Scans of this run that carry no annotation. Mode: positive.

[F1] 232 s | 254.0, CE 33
149.0;3 | 235.2;3 | 237.0;100

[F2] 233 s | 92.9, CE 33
60.9;2 | 93.1;100

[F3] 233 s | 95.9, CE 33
95.0;67 | 95.9;100

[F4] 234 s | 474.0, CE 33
163.1;18 | 279.3;30 | 280.2;33 | 281.3;31 | 293.2;18 | 297.3;53 | 311.4;62 | 328.3;43 | 384.9;18 | 392.3;100 | 393.5;18 | 394.1;18 | 412.5;54 | 413.4;43 | 414.5;28 | 427.5;24 | 429.4;26 | 434.6;25 | 436.6;25 | 444.5;21 | 454.6;40 | 455.4;93 | 456.4;60 | 457.4;53 | 458.4;34 | 463.5;34 | 464.4;80 | 465.1;41

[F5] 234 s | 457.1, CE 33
133.1;7 | 137.0;1 | 149.1;1 | 165.2;2 | 173.0;1 | 191.2;47 | 209.1;34 | 335.4;2 | 337.0;2 | 377.4;2 | 395.3;2 | 403.3;5 | 420.4;2 | 421.2;27 | 439.1;100

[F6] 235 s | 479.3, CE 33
231.2;2 | 271.1;2 | 289.3;11 | 375.4;1 | 393.4;9 | 394.5;2 | 417.4;3 | 435.3;100 | 436.4;21 | 461.3;1

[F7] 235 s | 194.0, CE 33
166.0;100 | 167.1;8

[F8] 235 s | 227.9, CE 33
195.2;2 | 209.1;5 | 211.0;100

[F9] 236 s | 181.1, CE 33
132.0;4 | 133.0;64 | 134.0;100 | 134.9;22 | 136.0;1 | 148.5;2 | 149.1;3 | 160.9;2 | 162.1;6 | 163.0;17 | 164.0;2

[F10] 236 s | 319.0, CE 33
230.3;1 | 300.5;11 | 301.2;100 | 302.2;87

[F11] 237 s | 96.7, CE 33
69.0;1 | 96.9;100

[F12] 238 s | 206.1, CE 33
170.0;1 | 171.1;2 | 187.1;4 | 189.0;100

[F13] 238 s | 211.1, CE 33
84.0;2 | 104.9;2 | 123.0;2 | 124.1;2 | 134.4;2 | 135.2;3 | 136.2;2 | 141.0;2 | 147.0;1 | 148.3;3 | 148.9;100 | 150.1;4 | 151.1;4 | 163.9;5 | 165.0;5 | 166.0;2 | 175.0;6 | 177.9;54 | 178.9;13 | 181.1;4 | 182.1;4 | 183.0;3 | 191.5;2 | 192.3;17 | 193.1;57 | 194.2;10 | 195.8;4 | 211.0;2

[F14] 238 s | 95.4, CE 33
66.9;4 | 93.9;100

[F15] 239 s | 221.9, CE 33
108.9;7 | 133.1;7 | 134.9;7 | 137.0;6 | 141.2;8 | 144.9;6 | 147.2;5 | 149.2;8 | 161.0;14 | 162.1;5 | 163.1;11 | 165.0;21 | 175.1;28 | 176.2;15 | 177.1;8 | 178.2;18 | 179.2;9 | 185.3;8 | 189.0;18 | 189.9;29 | 192.9;35 | 194.1;12 | 195.0;5 | 203.1;100 | 204.1;75 | 205.1;30 | 206.3;9 | 207.2;7

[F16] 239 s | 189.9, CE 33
155.1;5 | 172.8;100

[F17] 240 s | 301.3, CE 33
133.0;83 | 134.0;100 | 135.0;2 | 270.2;4 | 271.2;11 | 283.2;1

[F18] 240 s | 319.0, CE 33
121.9;6 | 144.2;6 | 188.1;5 | 206.2;6 | 241.3;7 | 243.7;12 | 246.3;10 | 259.2;8 | 261.2;7 | 262.3;7 | 265.4;9 | 270.8;10 | 272.2;18 | 273.3;8 | 274.1;5 | 274.9;9 | 276.0;17 | 277.1;6 | 286.2;22 | 287.2;20 | 288.2;14 | 290.3;21 | 291.3;9 | 299.3;11 | 300.5;100 | 301.3;50 | 302.1;11 | 319.2;7

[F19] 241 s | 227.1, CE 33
195.1;100 | 209.1;71

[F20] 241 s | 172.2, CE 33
108.9;8 | 111.1;1 | 136.0;1 | 137.0;3 | 154.1;100 | 155.1;8

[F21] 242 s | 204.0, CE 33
105.0;1 | 133.0;1 | 142.9;3 | 147.0;3 | 149.9;1 | 156.2;1 | 157.0;6 | 158.1;2 | 159.1;8 | 160.2;1 | 161.1;4 | 162.4;1 | 163.1;1 | 167.1;2 | 167.9;12 | 168.9;6 | 170.3;1 | 171.0;12 | 172.0;2 | 173.3;2 | 174.0;3 | 175.0;9 | 176.0;4 | 177.0;4 | 185.1;100 | 186.0;53 | 187.1;13 | 188.3;1

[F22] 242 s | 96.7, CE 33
95.9;100 | 97.0;73

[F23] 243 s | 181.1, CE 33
133.0;66 | 134.1;100 | 135.0;18 | 149.0;2 | 161.0;3 | 162.0;4 | 163.0;16 | 164.2;2

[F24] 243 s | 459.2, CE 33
133.2;3 | 135.1;15 | 151.2;1 | 175.2;27 | 187.1;1 | 193.2;41 | 211.1;100 | 230.9;3 | 278.7;1 | 379.2;1 | 396.9;1 | 423.2;18 | 440.5;3 | 441.3;8

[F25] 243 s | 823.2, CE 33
285.2;1 | 303.2;2 | 315.2;2 | 341.3;1 | 373.3;2 | 506.4;20 | 538.3;100 | 584.6;1 | 611.5;15 | 627.4;36 | 628.3;21 | 629.3;3 | 641.4;2 | 643.3;31 | 650.2;1 | 659.2;78 | 660.3;40 | 661.3;9 | 668.4;14 | 683.6;2 | 700.3;41 | 701.4;2 | 772.9;4 | 773.5;27 | 789.3;9 | 791.1;57 | 803.4;4 | 805.4;98

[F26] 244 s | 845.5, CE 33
541.4;1 | 542.4;1 | 650.4;4 | 651.4;1 | 690.4;18 | 691.5;8 | 722.5;19 | 723.5;6 | 811.4;1 | 813.4;100 | 814.5;31 | 826.6;1 | 827.6;3 | 828.6;1

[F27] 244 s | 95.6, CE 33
94.9;72 | 95.9;100

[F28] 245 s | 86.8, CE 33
68.9;1 | 87.0;100

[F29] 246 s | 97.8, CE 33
54.9;3 | 68.9;2 | 97.9;100

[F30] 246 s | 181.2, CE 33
124.9;3 | 133.0;17 | 134.0;28 | 135.1;8 | 148.9;1 | 162.0;1 | 163.0;100 | 164.0;1

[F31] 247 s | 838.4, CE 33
514.5;17 | 644.6;8 | 651.9;10 | 656.9;10 | 658.0;8 | 659.2;8 | 674.6;15 | 675.6;24 | 676.7;62 | 677.6;13 | 682.4;12 | 688.1;13 | 701.3;9 | 713.8;9 | 714.5;59 | 715.5;32 | 755.6;9 | 758.0;8 | 788.7;8 | 802.7;9 | 805.2;100 | 806.5;47 | 809.5;13 | 818.5;30 | 819.4;59 | 820.6;62 | 821.4;18 | 828.6;8

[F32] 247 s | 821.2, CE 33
285.1;3 | 303.3;6 | 476.3;1 | 494.3;2 | 583.5;5 | 599.4;1 | 627.3;43 | 641.4;26 | 659.3;100 | 789.3;6 | 803.5;25

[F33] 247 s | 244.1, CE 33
139.9;2 | 198.1;2 | 209.2;2 | 211.0;1 | 225.2;3 | 226.9;100

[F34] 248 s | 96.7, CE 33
68.9;1 | 96.9;100

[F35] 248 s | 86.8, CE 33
68.9;1 | 70.0;1 | 86.9;100

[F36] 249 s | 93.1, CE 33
60.7;1 | 91.0;1 | 93.0;100

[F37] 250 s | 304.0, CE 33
110.9;2 | 199.1;22 | 241.0;1 | 243.1;1 | 247.1;1 | 257.2;2 | 258.3;2 | 261.3;1 | 267.3;1 | 270.9;1 | 272.0;1 | 274.9;1 | 285.3;11 | 286.3;31 | 287.0;100

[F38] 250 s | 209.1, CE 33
108.9;29 | 123.1;5 | 134.9;13 | 153.0;13 | 163.0;1 | 173.0;6 | 191.1;100

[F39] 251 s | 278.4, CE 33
84.0;2 | 90.8;14 | 104.9;13 | 106.0;1 | 117.0;16 | 117.9;1 | 141.1;1 | 148.9;1 | 155.0;10 | 156.2;1 | 179.1;2 | 190.9;11 | 192.0;2 | 204.6;2 | 205.2;3 | 207.2;2 | 218.1;2 | 233.1;100 | 234.2;19

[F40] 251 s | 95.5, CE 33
94.9;65 | 95.9;100

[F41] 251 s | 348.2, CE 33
209.1;9 | 226.9;3 | 313.1;12 | 330.5;13 | 331.1;100

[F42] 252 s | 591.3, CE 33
233.3;3 | 278.2;100

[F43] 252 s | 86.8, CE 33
69.0;1 | 86.9;100

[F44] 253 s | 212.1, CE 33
193.2;1 | 195.0;100

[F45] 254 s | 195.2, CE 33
133.1;6 | 134.0;100 | 135.0;28 | 163.0;1

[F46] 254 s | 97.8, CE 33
54.9;3 | 69.0;1 | 70.0;1 | 97.9;100

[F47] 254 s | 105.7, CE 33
59.9;3 | 72.8;2 | 86.8;2 | 88.0;5 | 89.1;2 | 105.9;100

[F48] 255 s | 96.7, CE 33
95.9;100 | 97.0;54

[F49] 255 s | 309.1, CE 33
110.9;2 | 127.0;2 | 137.1;4 | 145.0;2 | 179.2;2 | 197.2;2 | 211.1;3 | 215.1;2 | 217.2;2 | 221.1;5 | 225.2;4 | 231.3;2 | 233.1;40 | 237.2;2 | 245.1;2 | 247.1;2 | 248.3;2 | 255.3;4 | 262.3;3 | 263.2;5 | 264.2;4 | 273.2;27 | 276.1;3 | 277.2;5 | 280.9;17 | 289.9;4 | 291.2;100 | 292.1;3

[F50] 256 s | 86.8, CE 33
68.9;1 | 86.8;100

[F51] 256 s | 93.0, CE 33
58.1;1 | 60.9;2 | 93.0;100

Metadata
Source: Nicotiana tabacum
Strain: White Burley
Material: leaf
Method: LC-MS positive ion mode, Thermo LTQ
Data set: M-CMV infected Nicotiana tabacum
